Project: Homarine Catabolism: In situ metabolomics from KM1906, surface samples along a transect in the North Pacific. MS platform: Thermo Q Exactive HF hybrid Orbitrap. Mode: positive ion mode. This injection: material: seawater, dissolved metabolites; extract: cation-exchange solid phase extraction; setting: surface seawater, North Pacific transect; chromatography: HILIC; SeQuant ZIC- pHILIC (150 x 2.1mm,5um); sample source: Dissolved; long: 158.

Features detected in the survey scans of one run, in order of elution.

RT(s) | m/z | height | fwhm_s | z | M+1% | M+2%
196 | 153.066 | 1.6e4 | 37 | - | - | -
196 | 164.107 | 1.4e4 | 14 | - | - | -
197 | 318.300 | 1.6e4 | 11 | - | - | -
197 | 157.122 | 1.5e4 | 9 | - | - | -
197 | 230.085 | 1.5e4 | 60 | - | - | -
197 | 127.112 | 1.5e4 | 59 | - | - | -
198 | 85.077 | 6.4e4 | 235 | - | - | -
199 | 151.050 | 2.3e4 | 20 | - | - | -
199 | 165.139 | 1.7e4 | 36 | - | - | -
199 | 275.277 | 1.5e4 | 23 | - | - | -
199 | 142.004 | 1.5e4 | 50 | - | - | -
200 | 164.034 | 2.8e4 | 34 | - | - | -
200 | 149.117 | 2.0e4 | 31 | - | - | -
200 | 261.144 | 1.6e4 | 8 | - | - | -
200 | 130.086 | 7.5e4 | 23 | - | - | -
200 | 71.050 | 1.8e4 | 27 | - | - | -
200 | 399.395 | 1.5e4 | 10 | - | - | -
201 | 184.108 | 1.7e4 | 7 | - | - | -
201 | 87.045 | 1.7e4 | 24 | - | - | -
201 | 228.123 | 1.5e4 | 16 | - | - | -
201 | 166.107 | 1.5e4 | 23 | - | - | -
202 | 105.045 | 3.7e4 | 129 | - | - | -
202 | 186.066 | 3.1e4 | 38 | - | - | -
202 | 239.128 | 1.8e4 | 30 | - | - | -
202 | 194.997 | 1.5e4 | 32 | - | - | -
202 | 121.053 | 1.5e4 | 11 | - | - | -
203 | 680.480 | 2.5e4 | 46 | - | - | -
205 | 175.050 | 3.1e4 | 28 | - | - | -
205 | 278.203 | 1.7e4 | 7 | - | - | -
205 | 146.081 | 1.5e4 | 8 | - | - | -
207 | 153.077 | 1.9e4 | 40 | - | - | -
207 | 284.295 | 1.6e4 | 17 | - | - | -
208 | 126.055 | 2.1e4 | 55 | - | - | -
208 | 218.211 | 2.0e4 | 69 | - | - | -
208 | 215.045 | 1.5e4 | 21 | - | - | -
208 | 169.086 | 1.5e4 | 7 | - | - | -
209 | 181.015 | 1.6e4 | 31 | - | - | -
210 | 135.055 | 4.8e4 | 23 | - | - | -
210 | 100.040 | 1.5e4 | 22 | - | - | -
210 | 185.092 | 1.5e4 | 16 | - | - | -
211 | 104.107 | 1.5e4 | 23 | - | - | -
212 | 130.006 | 2.0e4 | 18 | - | - | -
212 | 425.267 | 1.7e4 | 28 | - | - | -
212 | 184.038 | 1.6e4 | 9 | - | - | -
212 | 180.982 | 1.6e4 | 38 | - | - | -
212 | 189.149 | 1.5e4 | 13 | - | - | -
213 | 150.113 | 3.4e4 | 33 | - | - | -
213 | 222.113 | 1.9e4 | 21 | - | - | -
213 | 521.359 | 1.8e4 | 75 | - | - | -
213 | 482.405 | 1.6e4 | 19 | - | - | -
213 | 153.127 | 1.5e4 | 7 | - | - | -
213 | 273.254 | 1.5e4 | 32 | - | - | -
214 | 131.163 | 2.0e4 | 58 | - | - | -
214 | 158.081 | 1.8e4 | 23 | - | - | -
214 | 165.139 | 1.6e4 | 8 | - | - | -
215 | 424.264 | 5.2e4 | 163 | - | - | -
215 | 355.368 | 3.0e4 | 53 | - | - | -
215 | 213.114 | 1.7e4 | 23 | - | - | -
215 | 164.107 | 1.6e4 | 10 | - | - | -
215 | 214.984 | 1.6e4 | 9 | - | - | -
215 | 157.086 | 1.5e4 | 13 | - | - | -
217 | 150.055 | 5.4e4 | 61 | - | - | -
217 | 183.169 | 1.9e4 | 27 | - | - | -
217 | 124.112 | 1.8e4 | 66 | - | - | -
217 | 366.051 | 1.6e4 | 20 | - | - | -
217 | 72.045 | 1.6e4 | 35 | - | - | -
217 | 288.253 | 1.5e4 | 12 | - | - | -
217 | 270.155 | 2.1e4 | 23 | - | - | -
217 | 229.118 | 2.1e4 | 57 | - | - | -
217 | 193.095 | 2.1e4 | 46 | - | - | -
217 | 144.081 | 1.8e4 | 20 | - | - | -
217 | 167.082 | 1.5e4 | 41 | - | - | -
218 | 240.066 | 1.5e4 | 30 | - | - | -
219 | 278.211 | 1.5e4 | 18 | - | - | -
219 | 460.270 | 1.5e4 | 16 | - | - | -
220 | 416.373 | 1.9e4 | 39 | - | - | -
221 | 343.154 | 1.6e4 | 23 | - | - | -
222 | 173.071 | 4.9e4 | 31 | - | - | -
222 | 217.061 | 2.1e4 | 55 | - | - | -
222 | 173.092 | 1.9e4 | 62 | - | - | -
222 | 230.175 | 1.8e4 | 4 | - | - | -
223 | 127.050 | 2.8e4 | 30 | - | - | -
223 | 109.076 | 2.6e4 | 135 | - | - | -
223 | 227.316 | 1.8e4 | 18 | - | - | -
223 | 105.034 | 1.7e4 | 10 | - | - | -
223 | 108.045 | 1.5e4 | 11 | - | - | -
224 | 190.964 | 4.4e4 | 18 | - | - | -
224 | 246.134 | 2.3e4 | 27 | - | - | -
224 | 111.044 | 2.1e4 | 34 | - | - | -
224 | 138.033 | 1.8e4 | 10 | - | - | -
224 | 85.051 | 1.8e4 | 21 | - | - | -
224 | 84.045 | 1.6e4 | 22 | - | - | -
224 | 67.030 | 1.5e4 | 10 | - | - | -
225 | 98.061 | 7.7e4 | 30 | - | - | -
225 | 474.894 | 3.7e4 | 105 | - | - | -
225 | 140.082 | 1.6e4 | 20 | - | - | -
226 | 161.005 | 8.1e4 | 22 | - | - | -
226 | 121.040 | 4.2e4 | 28 | - | - | -
226 | 209.102 | 3.4e4 | 9 | - | - | -
226 | 145.097 | 1.9e4 | 40 | - | - | -
226 | 184.133 | 1.5e4 | 5 | - | - | -
227 | 99.068 | 1.9e4 | 23 | - | - | -
227 | 148.039 | 1.8e4 | 52 | - | - | -
227 | 394.353 | 1.6e4 | 60 | - | - | -
228 | 185.165 | 2.7e4 | 33 | - | - | -
228 | 165.066 | 2.6e4 | 35 | - | - | -
228 | 399.891 | 2.4e4 | 103 | - | - | -
228 | 456.884 | 1.9e4 | 7 | - | - | -
228 | 165.139 | 1.7e4 | 77 | - | - | -
229 | 159.999 | 5.3e4 | 21 | - | - | -
229 | 188.966 | 4.3e4 | 20 | - | - | -
229 | 243.207 | 2.0e4 | 182 | - | - | -
229 | 428.276 | 2.0e4 | 118 | - | - | -
229 | 399.395 | 1.5e4 | 10 | - | - | -
230 | 183.102 | 1.9e4 | 92 | - | - | -
231 | 202.032 | 2.1e4 | 8 | - | - | -
231 | 139.075 | 1.7e4 | 23 | - | - | -
232 | 166.050 | 4.9e4 | 47 | - | - | -
232 | 396.916 | 4.2e4 | 135 | - | - | -
232 | 117.041 | 2.6e4 | 17 | - | - | -
232 | 478.865 | 2.5e4 | 96 | - | - | -
232 | 322.910 | 1.9e4 | 108 | - | - | -
232 | 170.154 | 1.6e4 | 26 | - | - | -
232 | 189.149 | 1.5e4 | 45 | - | - | -
232 | 400.888 | 7.1e4 | 159 | - | - | -
232 | 182.118 | 3.1e4 | 17 | - | - | -
233 | 111.066 | 2.1e4 | 11 | - | - | -
233 | 469.939 | 2.0e4 | 51 | - | - | -
233 | 115.087 | 1.7e4 | 6 | - | - | -
233 | 302.306 | 1.5e4 | 24 | - | - | -
234 | 136.039 | 3.2e4 | 20 | - | - | -
234 | 112.112 | 1.5e4 | 35 | - | - | -
234 | 202.217 | 1.5e4 | 26 | - | - | -
235 | 119.061 | 1.7e4 | 29 | - | - | -
236 | 230.248 | 6.0e4 | 260 | - | - | -
236 | 141.066 | 3.2e4 | 33 | - | - | -
236 | 366.373 | 2.0e4 | 62 | - | - | -
236 | 183.169 | 1.8e4 | 26 | - | - | -
236 | 158.081 | 1.7e4 | 37 | - | - | -
236 | 316.285 | 1.7e4 | 46 | - | - | -
236 | 356.279 | 1.7e4 | 8 | - | - | -
237 | 143.107 | 2.0e4 | 77 | - | - | -
237 | 416.374 | 1.5e4 | 7 | - | - | -
237 | 200.968 | 1.5e4 | 27 | - | - | -
238 | 401.887 | 2.0e4 | 112 | - | - | -
238 | 217.159 | 1.6e4 | 22 | - | - | -
239 | 146.081 | 5.6e4 | 28 | - | - | -
239 | 234.134 | 1.6e4 | 18 | - | - | -
239 | 284.295 | 1.5e4 | 18 | - | - | -
240 | 316.188 | 1.7e4 | 66 | - | - | -
240 | 157.086 | 1.7e4 | 22 | - | - | -
240 | 533.281 | 1.5e4 | 10 | - | - | -
241 | 118.123 | 8.2e4 | 41 | - | - | -
241 | 240.233 | 1.6e4 | 15 | - | - | -
241 | 105.070 | 1.6e4 | 18 | - | - | -
241 | 278.203 | 1.6e4 | 41 | - | - | -
241 | 184.133 | 1.5e4 | 10 | - | - | -
242 | 338.056 | 2.4e4 | 49 | - | - | -
242 | 168.123 | 1.7e4 | 9 | - | - | -
242 | 447.347 | 1.5e4 | 13 | - | - | -
243 | 181.015 | 2.0e4 | 17 | - | - | -
243 | 497.970 | 1.8e4 | 16 | - | - | -
243 | 202.144 | 1.6e4 | 25 | - | - | -
243 | 371.327 | 1.6e4 | 17 | - | - | -
243 | 526.432 | 1.5e4 | 13 | - | - | -
244 | 88.096 | 1.7e4 | 10 | - | - | -
244 | 432.238 | 1.6e4 | 11 | - | - | -
245 | 113.060 | 1.9e4 | 33 | - | - | -
245 | 251.223 | 1.7e4 | 56 | - | - | -
245 | 71.050 | 1.9e4 | 11 | - | - | -
246 | 239.128 | 1.4e4 | 12 | - | - | -
247 | 222.113 | 1.7e4 | 38 | - | - | -
247 | 226.211 | 1.5e4 | 8 | - | - | -
248 | 192.123 | 1.9e4 | 64 | - | - | -
249 | 149.117 | 1.7e4 | 49 | - | - | -
249 | 115.087 | 1.6e4 | 16 | - | - | -
250 | 132.121 | 1.8e4 | 77 | - | - | -
250 | 125.096 | 1.7e4 | 13 | - | - | -
253 | 208.181 | 1.8e4 | 68 | - | - | -
253 | 136.112 | 1.5e4 | 20 | - | - | -
253 | 416.373 | 1.5e4 | 13 | - | - | -
253 | 185.154 | 1.5e4 | 65 | - | - | -
253 | 262.238 | 1.4e4 | 10 | - | - | -
253 | 200.968 | 1.4e4 | 11 | - | - | -
254 | 218.073 | 2.4e4 | 29 | - | - | -
254 | 552.871 | 2.0e4 | 23 | - | - | -
254 | 122.024 | 1.7e4 | 27 | - | - | -
254 | 227.212 | 1.5e4 | 8 | - | - | -
254 | 104.037 | 1.5e4 | 51 | - | - | -
255 | 140.034 | 6.2e4 | 29 | - | - | -
255 | 131.163 | 1.9e4 | 30 | - | - | -
256 | 150.085 | 2.6e4 | 22 | - | - | -
256 | 117.103 | 2.3e4 | 44 | - | - | -
256 | 230.175 | 1.8e4 | 70 | - | - | -
256 | 268.155 | 1.7e4 | 23 | - | - | -
256 | 154.050 | 1.6e4 | 24 | - | - | -
256 | 304.175 | 1.5e4 | 16 | - | - | -
256 | 65.027 | 1.5e4 | 21 | - | - | -
257 | 196.091 | 2.3e4 | 35 | - | - | -
257 | 71.050 | 1.6e4 | 9 | - | - | -
257 | 164.971 | 1.5e4 | 10 | - | - | -
258 | 200.071 | 4.8e4 | 42 | - | - | -
260 | 112.051 | 3.8e4 | 28 | - | - | -
260 | 316.285 | 1.7e4 | 13 | - | - | -
260 | 212.074 | 8.2e4 | 25 | - | - | -
260 | 96.056 | 4.9e4 | 18 | - | - | -
260 | 107.061 | 4.7e4 | 15 | - | - | -
260 | 69.045 | 4.7e4 | 15 | - | - | -
260 | 84.057 | 4.1e4 | 30 | - | - | -
260 | 137.057 | 3.7e4 | 6 | - | - | -
260 | 123.056 | 3.2e4 | 13 | - | - | -
260 | 70.041 | 3.1e4 | 10 | - | - | -
260 | 144.081 | 2.5e4 | 17 | - | - | -
260 | 106.066 | 2.5e4 | 21 | - | - | -
260 | 135.055 | 2.2e4 | 33 | - | - | -
260 | 73.040 | 2.1e4 | 10 | - | - | -
260 | 113.046 | 2.0e4 | 15 | - | - | -
260 | 142.004 | 1.9e4 | 83 | - | - | -
260 | 120.081 | 1.9e4 | 13 | - | - | -
260 | 227.309 | 1.7e4 | 8 | - | - | -
260 | 88.022 | 1.5e4 | 7 | - | - | -
261 | 99.056 | 6.9e4 | 30 | - | - | -
261 | 134.097 | 2.0e4 | 6 | - | - | -
261 | 164.107 | 1.5e4 | 29 | - | - | -
262 | 153.091 | 2.5e4 | 4 | - | - | -
262 | 143.054 | 1.8e4 | 21 | - | - | -
262 | 160.133 | 1.8e4 | 73 | - | - | -
262 | 219.134 | 1.5e4 | 18 | - | - | -
263 | 170.045 | 3.7e4 | 21 | - | - | -
263 | 112.040 | 2.0e4 | 39 | - | - | -
263 | 126.066 | 1.9e4 | 71 | - | - | -
263 | 150.055 | 1.8e4 | 25 | - | - | -
263 | 153.077 | 1.7e4 | 39 | - | - | -
263 | 168.946 | 1.6e4 | 28 | - | - | -
263 | 246.243 | 1.6e4 | 19 | - | - | -
263 | 101.079 | 1.6e4 | 77 | - | - | -
263 | 182.027 | 1.5e4 | 22 | - | - | -
263 | 130.065 | 1.5e4 | 10 | - | - | -
263 | 172.133 | 1.5e4 | 11 | - | - | -
264 | 141.113 | 5.8e4 | 4 | - | - | -
264 | 112.087 | 3.0e4 | 19 | - | - | -
264 | 84.058 | 2.6e4 | 39 | - | - | -
264 | 158.097 | 2.0e4 | 91 | - | - | -
264 | 170.154 | 1.9e4 | 40 | - | - | -
264 | 139.075 | 1.7e4 | 26 | - | - | -
265 | 139.050 | 8.2e4 | 35 | - | - | -
265 | 172.039 | 7.1e4 | 39 | - | - | -
265 | 405.135 | 5.8e4 | 34 | - | - | -
265 | 128.144 | 2.0e4 | 82 | - | - | -
265 | 160.023 | 1.9e4 | 45 | - | - | -
265 | 108.045 | 1.8e4 | 20 | - | - | -
265 | 212.165 | 1.6e4 | 38 | - | - | -
265 | 134.118 | 1.5e4 | 6 | - | - | -
265 | 148.097 | 1.5e4 | 7 | - | - | -
266 | 256.059 | 1.6e4 | 44 | - | - | -
266 | 186.149 | 1.6e4 | 44 | - | - | -
266 | 239.128 | 1.5e4 | 23 | - | - | -
266 | 117.066 | 1.4e4 | 29 | - | - | -
267 | 84.081 | 2.5e4 | 39 | - | - | -
268 | 222.112 | 1.9e4 | 14 | - | - | -
268 | 288.253 | 1.5e4 | 14 | - | - | -
270 | 460.270 | 1.8e4 | 14 | - | - | -
271 | 191.053 | 6.8e4 | 40 | - | - | -
271 | 235.108 | 2.6e4 | 35 | - | - | -
271 | 367.332 | 1.5e4 | 21 | - | - | -
272 | 186.066 | 2.5e4 | 36 | - | - | -
272 | 234.134 | 1.6e4 | 37 | - | - | -
272 | 259.170 | 1.6e4 | 4 | - | - | -
273 | 140.071 | 3.5e4 | 42 | - | - | -
273 | 101.071 | 3.2e4 | 62 | - | - | -
273 | 399.891 | 1.8e4 | 18 | - | - | -
273 | 168.946 | 1.7e4 | 15 | - | - | -
273 | 122.071 | 1.6e4 | 8 | - | - | -
273 | 134.097 | 1.5e4 | 8 | - | - | -
274 | 213.160 | 2.4e4 | 11 | - | - | -
274 | 226.211 | 1.8e4 | 39 | - | - | -
274 | 214.984 | 1.6e4 | 20 | - | - | -
274 | 115.076 | 1.6e4 | 57 | - | - | -
274 | 302.306 | 1.5e4 | 23 | - | - | -
274 | 105.045 | 4.3e4 | 72 | - | - | -
274 | 316.285 | 2.0e4 | 10 | - | - | -
275 | 77.039 | 2.5e4 | 21 | - | - | -
275 | 104.107 | 2.1e4 | 71 | - | - | -
275 | 136.112 | 2.0e4 | 44 | - | - | -
275 | 356.280 | 1.9e4 | 36 | - | - | -
275 | 170.118 | 1.8e4 | 32 | - | - | -
275 | 198.149 | 1.8e4 | 74 | - | - | -
275 | 234.918 | 1.6e4 | 24 | - | - | -
275 | 140.082 | 1.6e4 | 37 | - | - | -
276 | 171.102 | 2.0e4 | 50 | - | - | -
276 | 187.999 | 1.8e4 | 16 | - | - | -
277 | 125.090 | 5.2e4 | 307 | - | - | -
277 | 246.134 | 2.6e4 | 42 | - | - | -
277 | 125.096 | 2.0e4 | 46 | - | - | -
277 | 113.060 | 1.9e4 | 26 | - | - | -
277 | 86.055 | 1.7e4 | 16 | - | - | -
277 | 415.212 | 1.6e4 | 17 | - | - | -
278 | 131.163 | 1.9e4 | 23 | - | - | -
279 | 141.091 | 1.8e4 | 36 | - | - | -
280 | 273.089 | 8.0e4 | 35 | - | - | -
280 | 227.304 | 2.0e4 | 43 | - | - | -
280 | 130.109 | 1.6e4 | 20 | - | - | -
280 | 447.347 | 1.6e4 | 7 | - | - | -
280 | 237.100 | 1.5e4 | 17 | - | - | -
280 | 153.128 | 1.5e4 | 15 | - | - | -
281 | 218.936 | 2.1e4 | 107 | - | - | -
282 | 208.170 | 2.2e4 | 43 | - | - | -
283 | 275.278 | 1.8e4 | 20 | - | - | -
284 | 145.040 | 1.6e4 | 20 | - | - | -
286 | 709.515 | 2.1e4 | 146 | - | - | -
286 | 399.347 | 1.6e4 | 9 | - | - | -
286 | 115.087 | 1.6e4 | 15 | - | - | -
286 | 160.023 | 1.5e4 | 13 | - | - | -
286 | 213.114 | 1.5e4 | 8 | - | - | -
287 | 382.130 | 1.7e4 | 38 | - | - | -
287 | 153.077 | 1.7e4 | 17 | - | - | -
287 | 134.097 | 1.5e4 | 5 | - | - | -
287 | 135.117 | 1.5e4 | 9 | - | - | -
287 | 273.976 | 3.2e4 | 15 | - | - | -
287 | 186.953 | 2.5e4 | 64 | - | - | -
287 | 97.042 | 2.3e4 | 29 | - | - | -
288 | 425.267 | 1.8e4 | 65 | - | - | -
288 | 150.128 | 1.7e4 | 51 | - | - | -
288 | 214.984 | 1.5e4 | 16 | - | - | -
289 | 136.062 | 4.7e4 | 33 | - | - | -
289 | 316.284 | 1.6e4 | 14 | - | - | -
290 | 194.997 | 1.6e4 | 9 | - | - | -
291 | 200.128 | 3.7e4 | 55 | - | - | -
291 | 314.147 | 2.4e4 | 34 | - | - | -
291 | 198.113 | 1.9e4 | 20 | - | - | -
291 | 447.347 | 1.5e4 | 7 | - | - | -
292 | 391.961 | 2.6e4 | 32 | - | - | -
292 | 185.117 | 1.8e4 | 12 | - | - | -
292 | 394.353 | 1.7e4 | 39 | - | - | -
292 | 371.327 | 1.6e4 | 31 | - | - | -
293 | 273.254 | 1.8e4 | 76 | - | - | -
293 | 193.095 | 1.7e4 | 32 | - | - | -
294 | 230.085 | 1.7e4 | 6 | - | - | -
295 | 297.042 | 1.7e4 | 9 | - | - | -
295 | 97.051 | 1.7e4 | 27 | - | - | -
295 | 138.092 | 1.5e4 | 11 | - | - | -
295 | 203.045 | 1.5e4 | 20 | - | - | -
295 | 318.300 | 1.5e4 | 11 | - | - | -
296 | 208.935 | 2.1e4 | 45 | - | - | -
297 | 277.922 | 4.8e4 | 32 | - | - | -
297 | 362.900 | 3.1e4 | 28 | - | - | -
297 | 312.229 | 3.1e4 | 53 | - | - | -
297 | 493.328 | 2.3e4 | 41 | - | - | -
297 | 450.184 | 2.0e4 | 20 | - | - | -
297 | 284.295 | 1.8e4 | 44 | - | - | -
298 | 100.040 | 2.9e4 | 33 | - | - | -
298 | 128.071 | 2.6e4 | 58 | - | - | -
298 | 96.056 | 2.1e4 | 16 | - | - | -
298 | 259.169 | 1.5e4 | 20 | - | - | -
298 | 355.935 | 1.5e4 | 30 | - | - | -
298 | 113.060 | 1.5e4 | 19 | - | - | -
299 | 415.211 | 1.6e4 | 10 | - | - | -
299 | 171.102 | 1.5e4 | 11 | - | - | -
300 | 288.113 | 2.1e4 | 35 | - | - | -
300 | 181.015 | 2.0e4 | 23 | - | - | -
300 | 126.128 | 1.7e4 | 64 | - | - | -
300 | 278.212 | 1.7e4 | 30 | - | - | -
300 | 158.081 | 1.5e4 | 26 | - | - | -
301 | 240.142 | 6.5e4 | 70 | - | - | -
301 | 427.108 | 2.3e4 | 34 | - | - | -
301 | 131.163 | 1.6e4 | 7 | - | - | -
301 | 230.085 | 1.9e4 | 4 | - | - | -
301 | 302.306 | 1.8e4 | 26 | - | - | -
301 | 126.092 | 1.8e4 | 58 | - | - | -
301 | 378.906 | 1.8e4 | 21 | - | - | -
301 | 306.181 | 1.8e4 | 10 | - | - | -
302 | 105.034 | 1.9e4 | 64 | - | - | -
302 | 188.128 | 1.5e4 | 33 | - | - | -
302 | 139.075 | 1.5e4 | 16 | - | - | -
302 | 356.280 | 1.5e4 | 30 | - | - | -
303 | 123.941 | 2.8e4 | 24 | - | - | -
303 | 456.883 | 2.2e4 | 29 | - | - | -
303 | 196.957 | 1.9e4 | 20 | - | - | -
303 | 170.118 | 1.6e4 | 17 | - | - | -
304 | 196.080 | 1.5e4 | 13 | - | - | -
304 | 255.075 | 1.5e4 | 17 | - | - | -
304 | 366.373 | 1.5e4 | 7 | - | - | -
304 | 182.081 | 1.5e4 | 5 | - | - | -
305 | 257.153 | 7.3e4 | 22 | - | - | -
305 | 300.998 | 4.6e4 | 30 | - | - | -
305 | 131.043 | 4.5e4 | 20 | - | - | -
305 | 154.119 | 4.4e4 | 20 | - | - | -
305 | 216.020 | 3.9e4 | 24 | - | - | -
305 | 194.959 | 2.1e4 | 19 | - | - | -
305 | 144.077 | 1.9e4 | 25 | - | - | -
305 | 208.181 | 1.7e4 | 30 | - | - | -
305 | 140.011 | 1.6e4 | 26 | - | - | -
305 | 157.097 | 1.6e4 | 32 | - | - | -
306 | 475.298 | 2.6e4 | 56 | - | - | -
306 | 533.281 | 1.8e4 | 23 | - | - | -
306 | 251.223 | 1.5e4 | 65 | - | - | -
307 | 251.985 | 1.8e4 | 175 | - | - | -
308 | 141.113 | 8.5e4 | 32 | - | - | -
308 | 521.359 | 4.2e4 | 30 | - | - | -
308 | 184.038 | 1.8e4 | 72 | - | - | -
